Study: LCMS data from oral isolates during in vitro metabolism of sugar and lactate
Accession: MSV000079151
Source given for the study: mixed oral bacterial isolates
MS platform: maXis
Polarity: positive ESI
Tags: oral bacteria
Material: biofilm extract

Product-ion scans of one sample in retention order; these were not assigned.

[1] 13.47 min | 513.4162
strong (>30%): 513.4127
medium (5-30%): 511.4978
weak (<5%): 96.9216 112.0362 150.1254 173.0776 177.1649 180.1735 188.1375 193.1467 213.2427 226.9556 240.0061 256.2615 283.2620 284.2649 299.9920 311.3063 311.9457 313.2793 343.2240 376.9424 429.3078 453.3963 471.3561 471.7969 472.4109 473.1026 473.3710 475.4133 482.3422 510.3163 510.5799 510.7435 510.8289 511.5682

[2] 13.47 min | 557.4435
strong (>30%): 217.1010 555.3976 557.4406
medium (5-30%): 136.1134 141.0519 150.1260 159.9696 173.1404 191.1797 210.0954 218.9268 226.2515 226.9570 227.2585 270.9885 279.2241 286.9047 287.1646 304.2642 334.2976 363.1191 390.3316 396.1765 420.8839 491.4180 492.8274 513.3870 518.3365 519.4518 520.7362 528.5814 536.5359 541.4473 554.4664 555.2180 555.5787

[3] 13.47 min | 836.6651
strong (>30%): 173.0789
medium (5-30%): 150.1294 151.1292 174.0820 184.0733 467.1064 653.5966 654.6111 836.6557
weak (<5%): 77.9899 146.9769 158.9668 167.9787 175.1258 176.1175 185.9953 226.9496 252.2853 271.9868 275.1288 309.1226 441.3017 456.1805 459.1266 466.5421 491.3661 630.6306 652.5995 696.9241 772.5128 778.6038 832.0289 832.5551 833.4974 833.6415 834.6001

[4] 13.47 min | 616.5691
strong (>30%): 150.1298 616.5646
medium (5-30%): 151.1341 167.9994 173.0854 189.1461 197.1082 226.9556 250.1781 273.2538 284.2682 311.3098 379.9118 402.7714 404.3186 429.2995 459.3783 475.3309 547.7543 555.1688 557.4007 562.3782 569.4519 572.5376 575.0261 575.5140 578.2902 601.1438 602.0029 613.4173 613.4601 614.4395 614.4565 614.5551

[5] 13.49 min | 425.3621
strong (>30%): 425.3576
medium (5-30%): 102.0907 150.1327 159.1300 173.1300 175.1443 217.1988 252.8705 269.2256 357.2799 365.1319 367.2990 382.3597 423.3055 423.3783
weak (<5%): 128.1397 150.9287 162.1392 184.8923 220.1122 227.9581 236.0606 244.8306 270.9755 310.8361 365.3031 366.3042 383.2241 407.3416 417.4818 423.3455

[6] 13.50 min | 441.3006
strong (>30%): 441.2954
medium (5-30%): 107.0871 116.0487 129.9869 163.1112 167.9994 172.1102 175.1101 183.1133 184.0706 189.0121 214.1592 226.9482 243.1178 250.0869 296.3357 313.1526 315.1514 326.1391 365.2803 382.1963 393.1639 396.4126 397.4343 421.3457 421.3722 422.3626 423.3701 439.2832 439.3378
weak (<5%): 233.1465 287.2422 397.3182 401.2791 421.3607 438.2484

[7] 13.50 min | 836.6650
strong (>30%): 173.0784 836.6572
medium (5-30%): 150.1281 174.0846 175.0847 184.0703 621.4106 650.5128 652.5949 653.5999 833.5875 834.5799
weak (<5%): 124.9963 125.0208 146.9785 151.1293 192.9615 197.1082 206.0592 264.2752 289.0191 437.7944 441.3042 442.3044 634.8375 653.3533 654.9821 685.0178 686.4374 727.4452 749.5184 765.4820 776.5859 814.6750 834.7122 834.7697

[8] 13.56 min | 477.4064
strong (>30%): 477.4011
medium (5-30%): 282.2789 475.3196 475.3910
weak (<5%): 114.0995 135.1006 167.9918 172.1101 196.1286 217.1048 226.9465 227.1804 253.0444 256.2604 267.1917 268.1848 270.9828 283.2758 284.1205 306.1833 307.1766 308.2623 312.3218 388.0504 406.3739 407.3695 419.3622 433.3043 434.9796 437.3154 441.2964 461.4278 472.0667 474.4850 475.1268

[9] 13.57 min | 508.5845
strong (>30%): 508.5807
medium (5-30%): 254.2901 256.2938 284.3285 441.2961 442.3001 466.3658 506.3885 506.4702
weak (<5%): 119.0608 162.1340 209.1301 231.2480 256.3185 262.9406 270.3134 274.2744 283.2624 311.2887 336.8129 339.1985 381.3289 419.1829 440.6804 443.3163 448.3969 454.1338 454.2144 459.3056 463.3878 464.3511 466.4966 471.1010 471.3602 506.3124 506.5595

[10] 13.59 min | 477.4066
strong (>30%): 477.4006
medium (5-30%): 228.2363 475.3829
weak (<5%): 102.0927 108.0778 148.0719 167.9890 214.1474 217.1019 228.2705 240.1725 242.1566 250.2504 255.2971 256.2673 268.0316 270.9785 271.9786 282.2776 282.3219 283.3092 284.2882 333.1485 406.3618 419.3214 422.2852 429.3653 437.3278 438.2814 441.2848 454.1634 457.3711 463.3363 474.4016 475.2682 475.3228

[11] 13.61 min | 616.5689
strong (>30%): 616.5624
medium (5-30%): 136.1167 150.1284 332.2921 412.3576 548.2948 613.4578 614.3875 614.4501 614.5732
weak (<5%): 121.0233 134.0940 135.1006 151.1340 166.0088 173.0828 204.0842 236.0514 265.2727 310.3092 317.2157 323.2594 329.1939 343.2277 392.3434 441.3029 491.8559 505.1683 533.3277 555.4432 562.3877 578.5200 604.5790 612.9905 613.4045 613.6263

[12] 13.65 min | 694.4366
strong (>30%): 424.1411 425.1440 694.4279
medium (5-30%): 150.1236 151.1259 173.0751 199.1252 206.8972 212.2037 216.9262 217.1031 233.2256 254.2396 270.9756 284.2080 340.0946 343.1247 369.3004 396.1484 417.3233 424.2142 426.1349 441.2409 441.2994 478.3385 490.9474 491.2738 552.5112 560.9542 649.2700 690.7411 691.4427 691.6201 691.7856 692.4180 692.5811

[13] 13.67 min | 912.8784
strong (>30%): 494.5651 495.5704 496.5714
medium (5-30%): 107.9683 150.1272 216.9262 226.9467 266.3111 319.1755 333.2147 434.8722 441.3075 489.2556 497.3799 499.3481 500.7099 503.3809 598.4246 613.4542 629.4637 630.5327 716.5101 767.5375 775.5440 775.5863 795.6954 848.6445 850.6639 851.7606 852.6617 856.7747 892.9391 908.6160 909.6843 910.6978 910.7398

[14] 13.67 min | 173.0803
strong (>30%): 173.0787
weak (<5%): 135.1008 144.9886 145.0772 146.0954 147.0978 157.0857 158.0989 159.0724 160.0957

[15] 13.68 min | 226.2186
strong (>30%): 226.2162
medium (5-30%): 108.0511 128.1421 137.9680 143.0730 152.1023 158.9645 165.1613 167.1520 168.1415 184.1976 197.1056 199.0916 208.1702 211.1152 224.1999

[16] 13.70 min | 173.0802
strong (>30%): 173.0788
medium (5-30%): 131.0579 145.0796 147.0953
weak (<5%): 160.1009 171.0858

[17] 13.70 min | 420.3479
strong (>30%): 149.0238 420.3447
medium (5-30%): 116.0552 127.1471 133.1004 150.0254 167.0362 167.9944 169.1028 172.1077 226.9538 293.1756 418.2554 418.3510
weak (<5%): 148.8626 150.1475 214.0574 216.9203 218.0768 218.9235 240.1975 275.1819 276.1539 299.2379 321.2411 322.1549 369.4420 404.2069 414.7823

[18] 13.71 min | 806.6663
strong (>30%): 441.2972
medium (5-30%): 125.0008 150.1281 172.1156 184.0745 185.0711 217.1051 226.9408 226.9648 230.2446 243.9317 253.9161 270.9920 304.1985 315.1564 336.9156 337.2006 388.3463 389.1887 417.0767 441.3832 442.3035 443.3070 504.3862 521.3864 616.1832 626.5288 626.5812 630.3979 650.5538 762.9683 771.5016 802.6551 803.5806 804.5762 804.6567

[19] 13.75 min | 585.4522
strong (>30%): 585.4461
medium (5-30%): 150.1265 172.1257 197.1136 212.2357 252.2725 270.2779 270.9687 281.0293 311.9245 436.5332 540.5120 546.2087 552.2906 562.2693 567.4737 569.5744 582.3937 582.4402 582.5198 583.4260 583.4899 583.5634 583.5777
weak (<5%): 160.9628 175.0256 181.0828 332.1939 347.2878 350.1494 359.2384 487.3551 523.3870 548.6440 582.2710 582.4753

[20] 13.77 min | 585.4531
strong (>30%): 585.4467
medium (5-30%): 583.4325
weak (<5%): 135.0034 150.1309 158.9617 172.1231 173.0766 189.0940 191.1575 204.0897 212.2326 244.9753 265.2757 298.1333 319.2391 333.1641 359.2195 379.9135 447.9123 471.3471 486.3846 495.3929 529.0799 529.3845 531.3804 541.4747 542.4505 553.3622 580.3640 581.3904 582.3505 582.4465 582.6007 583.4921 583.5804 583.6168

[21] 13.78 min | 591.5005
strong (>30%): 173.0781 310.3090 588.5281 589.5298
medium (5-30%): 116.0486 121.0867 122.1050 134.9710 136.1111 150.1266 151.1301 165.0715 165.1559 169.1077 171.0985 173.1246 175.0797 254.2837 270.2354 282.2784 307.2323 310.3658 310.7235 311.3129 323.2770 328.3208 501.3462 526.9717 531.4721 547.4978 588.3065 588.4434 588.7990 589.3915 589.4324 591.4940

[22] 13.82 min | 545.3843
strong (>30%): 545.3823
medium (5-30%): 121.0890 150.1299 150.9972 161.1322 169.9916 173.0750 196.1309 201.1664 217.1138 240.9567 264.2721 265.9637 268.2926 270.9756 271.2410 302.0674 338.9642 355.2965 404.3068 406.3181 477.4058 499.3880 499.4592 500.3313 501.3289 501.4200 502.3900 502.4278 503.4263 505.2624 508.5647 542.4686 543.3896 543.4338 543.4729

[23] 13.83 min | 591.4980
strong (>30%): 310.3091 588.5316 589.5328
medium (5-30%): 107.0830 136.1127 147.1122 150.1272 151.1296 173.0768 269.2387 283.2124 311.3016 325.2197 328.3189 329.3263 414.9483 589.3956 589.4423 591.4935
weak (<5%): 184.8835 217.1050 270.2291 270.9854 282.2771 284.2986 309.1472 309.2032 322.2512 447.3106 494.4371 551.4590 556.4851 588.8020 589.1522 589.2488 589.3068

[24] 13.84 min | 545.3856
strong (>30%): 545.3795
medium (5-30%): 542.4735
weak (<5%): 135.0105 137.1416 150.1254 161.1321 163.1442 193.0223 193.0472 199.1953 225.1662 226.9526 243.9377 256.2904 261.1400 269.2452 270.2192 270.9552 296.2740 362.9182 407.1328 413.2634 433.3211 474.3985 475.3830 480.5170 498.4099 502.4920 504.3858 506.3409 507.2459 543.3384 543.3914 543.4520 543.5459 543.6261

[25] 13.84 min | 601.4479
strong (>30%): 545.3828 601.4427
medium (5-30%): 125.0742 150.1274 503.3798 546.3821 547.3988 548.3880 558.5055 598.4642 599.4710 599.5290
weak (<5%): 116.0551 136.1105 173.0761 226.9508 235.1289 247.1373 283.2558 285.1716 324.0650 329.2156 329.3275 334.2831 336.2289 338.9091 394.8902 464.3611 498.3077 523.3782 543.1714 552.3472 553.3533 555.5511 598.0007 598.5314

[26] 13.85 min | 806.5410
strong (>30%): 150.1272 738.5457 739.5524
medium (5-30%): 116.0615 134.0963 153.1224 164.0045 172.1214 173.0776 176.1386 184.0765 185.9872 211.0918 216.9232 220.0266 331.7445 344.1797 430.9175 458.2274 467.1098 470.9156 471.1056 491.3441 506.2334 515.4409 600.8512 659.4053 740.5378 741.5521 748.4371 749.9950 758.6146 759.5193 790.6562 801.4596 803.6048

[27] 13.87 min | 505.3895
strong (>30%): 256.2631 284.2955 465.3673 503.4192 505.3844
medium (5-30%): 119.0868 150.1277 153.0016 185.9002 218.9178 226.9494 242.2838 268.2680 270.3171 277.3349 283.2595 285.3013 310.7762 325.1296 338.3303 343.1574 396.1287 452.2949 461.3336 461.3978 463.3532 466.3508 467.3309 484.3721 502.2841 502.4966 503.2597 503.3648

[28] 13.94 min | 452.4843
strong (>30%): 452.4832
medium (5-30%): 139.1112 227.2648 228.2366 228.2710 230.7553 231.1001 236.1098 239.1624 256.2627 268.3254 283.2863 284.3022 310.3208 323.2705 324.3162 366.3503 389.3930 446.6673 447.8626 450.2931 450.4040 450.4608 450.4988
weak (<5%): 449.3252

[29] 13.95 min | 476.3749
strong (>30%): 310.3108 476.3692
medium (5-30%): 135.0019 270.9772 311.3187 474.4584
weak (<5%): 154.9998 199.1869 217.1026 226.9534 251.1267 254.9477 271.9789 272.9776 312.3151 323.0913 339.9726 363.1876 364.1743 393.2895 406.3181 406.9201 408.9460 431.0168 433.3523 449.3333 472.3549 473.2680 473.3979 474.3089 474.4049 474.7152

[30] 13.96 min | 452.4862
strong (>30%): 135.0013 200.0867 200.2077 228.2317 256.2570 432.4228 450.3082 450.3406 450.4477
medium (5-30%): 100.0779 158.9594 212.2037 216.9174 229.2340 284.2885 299.2068 312.3258 328.3532 405.3519 410.9849 419.3626 436.2926 449.3713 450.2024 450.3607 450.3708 450.5406

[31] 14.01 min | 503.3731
strong (>30%): 461.3369 503.3670
medium (5-30%): 90.9790 119.0804 135.1007 153.1470 172.1233 184.8950 217.1167 282.2860 285.1884 297.2168 336.3348 361.2708 437.2449 456.4399 461.3903 462.3534 463.3515 463.3924 464.3652 465.3179 465.3632 466.1703 468.7242 473.4151 479.3486 485.3848 492.4211 499.2011 500.4999 500.6651 501.3491 501.4137 501.5179

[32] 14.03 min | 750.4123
strong (>30%): 709.3798 710.3817 711.3796
medium (5-30%): 150.1265 164.0087 173.0778 185.1223 217.1114 226.2186 419.1993 662.9330 693.3500 695.3539 702.5833 712.3823 747.6315 748.5234 748.5438 748.5906
weak (<5%): 111.0505 135.1029 147.1097 151.1317 185.9912 218.1060 226.9556 240.1942 261.9832 397.3578 460.3000 466.3057 466.9506 590.5583 616.5541 688.6232 748.7714

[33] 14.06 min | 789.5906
strong (>30%): 150.1281 789.5817
medium (5-30%): 116.0550 136.1156 151.1313 158.9617 172.1152 173.0774 184.0811 200.9459 212.1048 217.1017 226.9478 244.0804 270.9784 365.1352 408.3901 431.3922 508.5549 509.3092 526.4599 587.5341 654.7927 657.9948 701.1538 705.4711 722.5582 743.5875 747.5564 749.5519 751.5482 785.5616 786.9717 787.5153 787.6823 787.9979

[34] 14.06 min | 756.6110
strong (>30%): 150.1266 688.6144 689.6212 712.3823
medium (5-30%): 136.1126 146.9816 151.1257 164.1421 172.1128 184.0698 189.1347 214.2434 221.2265 227.9518 279.0908 395.1745 406.2882 457.1441 466.9716 473.2413 481.3326 551.2012 617.5726 620.5319 690.6382 694.9545 695.4897 710.5017 711.3766 713.3881 753.4836 753.5380 753.5721 753.6176 754.3715 754.5081

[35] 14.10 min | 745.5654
strong (>30%): 150.1268 709.3771 745.5551
medium (5-30%): 136.1119 151.1277 169.1336 172.1156 173.0775 174.0844 184.0770 185.0817 205.9791 235.0983 239.1312 250.9877 270.9794 280.1559 289.0731 311.2852 331.2298 401.9290 407.9883 431.2603 476.8983 596.4053 608.8632 705.4158 709.2018 742.5378 742.6403 743.3167 743.4955 743.5401 743.6147 743.6517 743.7253

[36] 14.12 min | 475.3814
strong (>30%): 475.3745
medium (5-30%): 109.0712 135.0038 172.1155 200.9529 224.1521 240.9165 252.8768 270.9770 288.2685 310.3065 336.9264 347.2028 387.2513 432.2861 432.9691 459.3656
weak (<5%): 217.1050 220.1034 268.9906 271.9807 287.0467 311.3099 364.2996 364.8781 388.2624 404.3267 418.3605 433.3474 441.2574 456.1891 461.1375 472.3678 472.4500 472.4815

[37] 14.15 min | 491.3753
strong (>30%): 491.3709
medium (5-30%): 242.2846
weak (<5%): 135.0059 135.0799 136.1111 146.1121 167.9936 217.0816 217.1050 224.0806 226.9472 238.2520 257.0365 258.2249 266.2786 270.3179 304.1567 333.0472 407.3056 451.3267 451.7623 458.2148 488.4282 489.3171 489.4126 489.5157

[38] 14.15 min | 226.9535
strong (>30%): 111.1155 158.9657 159.9672 161.1095 167.1442 184.2027 200.1543 208.1745 225.1382

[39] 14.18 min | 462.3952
strong (>30%): 158.9599 226.2097 226.9505 324.8932 460.3912 462.3971
medium (5-30%): 107.0850 111.1155 121.1000 129.9915 135.0012 135.0197 168.9992 200.9547 210.0868 217.1021 242.2827 282.1583 287.1681 295.1755 344.1687 361.2785 393.2152 394.4001 395.2265 403.3469 405.1555 415.2483 418.2918 422.3552 432.3358 433.3586 459.3657 460.2362

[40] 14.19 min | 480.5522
strong (>30%): 478.4416 480.5493
medium (5-30%): 113.0138 194.0967 196.1344 200.9548 216.9263 217.0993 226.2188 226.9498 240.2314 241.1453 242.2468 256.2682 256.2937 257.3032 258.2793 258.3081 270.9756 310.3123 311.2953 312.3203 317.1274 384.2614 403.2112 415.2809 434.3536 434.4034 439.1211 440.1214 441.3180 442.3077 459.3190 477.4268 478.3379 478.5333
